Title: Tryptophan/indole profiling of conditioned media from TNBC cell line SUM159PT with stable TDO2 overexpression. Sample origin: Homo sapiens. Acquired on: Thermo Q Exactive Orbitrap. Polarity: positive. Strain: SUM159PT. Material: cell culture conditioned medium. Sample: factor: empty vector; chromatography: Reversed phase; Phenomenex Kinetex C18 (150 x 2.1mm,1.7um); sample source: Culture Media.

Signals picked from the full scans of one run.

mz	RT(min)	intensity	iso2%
180.065	1.75	1.3e6	-
111.020	1.76	9.9e6	-
110.020	1.76	4.5e6	84
102.034	1.76	4.5e6	-
94.045	1.76	1.3e6	-
111.522	1.76	8.8e5	-
253.092	1.76	2.2e6	7
122.547	1.76	7.0e5	-
83.060	1.77	5.2e7	-
299.148	1.77	8.6e6	2
135.080	1.77	4.6e6	-
165.076	1.77	3.7e6	-
321.130	1.77	2.9e6	-
154.990	1.77	2.6e6	94
139.988	1.77	2.2e6	34
139.018	1.77	1.3e6	-
158.986	1.77	9.8e5	-
316.175	1.77	6.2e5	-
172.133	1.78	1.2e6	-
194.115	1.78	6.5e5	-
273.167	1.79	1.2e6	-
251.185	1.79	1.1e6	-
83.060	1.81	6.4e7	-
137.132	1.81	1.1e6	-
181.014	1.81	7.1e5	-
246.242	1.82	9.8e5	-
213.196	1.82	7.1e5	-
114.073	1.82	6.1e5	-
83.060	1.85	7.3e7	-
163.133	1.85	2.6e6	-
185.115	1.85	1.8e6	-
131.533	1.85	2.4e6	-
154.990	1.85	1.5e6	-
139.988	1.85	1.5e6	-
144.982	1.85	5.9e5	43
363.216	1.86	7.6e6	3
132.531	1.86	9.0e5	-
97.076	1.86	9.0e5	-
84.057	1.86	6.9e5	-
183.078	1.86	1.8e6	-
233.078	1.86	6.3e5	-
83.060	1.87	8.3e7	-
83.060	1.88	7.0e7	-
274.273	1.88	4.6e6	-
226.180	1.88	1.8e6	-
244.190	1.88	1.7e6	-
241.227	1.88	9.2e5	-
760.584	1.88	8.1e5	-
84.064	1.91	2.9e6	-
112.018	1.91	9.1e5	-
734.568	1.91	6.1e5	-
343.295	1.93	8.7e5	-
83.060	1.94	2.6e7	-
228.196	1.98	7.2e5	-
387.193	2.04	9.7e5	3
83.060	2.06	1.5e6	-
83.060	2.11	1.3e6	-
83.060	2.23	1.2e6	-
83.060	2.39	1.5e6	-
83.060	2.42	1.4e6	-
83.060	2.54	1.2e6	-
83.060	2.62	1.4e6	-
83.060	2.65	1.5e6	-
83.060	2.75	1.3e6	-
83.060	2.80	1.3e6	-
83.060	2.82	1.1e6	-
83.060	2.87	1.3e6	-
83.060	2.91	1.1e6	-
83.060	2.99	1.3e6	-
83.060	3.03	8.4e5	-
83.060	3.24	8.8e5	-
83.060	3.34	1.1e6	-
83.060	3.37	7.7e5	-
83.060	3.49	9.9e5	-
83.060	3.62	8.4e5	-
83.060	3.70	7.5e5	-
144.982	3.71	1.2e6	45
105.042	3.71	1.0e6	-
226.951	3.71	7.6e5	-
102.128	3.71	5.9e5	-
145.170	3.72	6.5e5	-
83.060	3.74	6.2e6	-
97.968	3.75	7.7e5	-
111.020	3.76	8.1e7	5
131.533	3.76	4.2e7	5
112.018	3.76	3.2e7	11
132.531	3.76	1.6e7	-
184.985	3.76	9.1e6	38
109.522	3.76	9.1e6	-
111.519	3.76	8.4e6	-
122.547	3.76	8.0e6	-
111.522	3.76	7.0e6	-
94.045	3.76	6.9e6	-
132.035	3.76	4.8e6	-
226.012	3.76	3.2e6	41
112.519	3.76	2.4e6	-
91.504	3.76	1.9e6	-
110.016	3.76	1.6e6	-
88.509	3.76	1.3e6	-
133.033	3.76	1.3e6	-
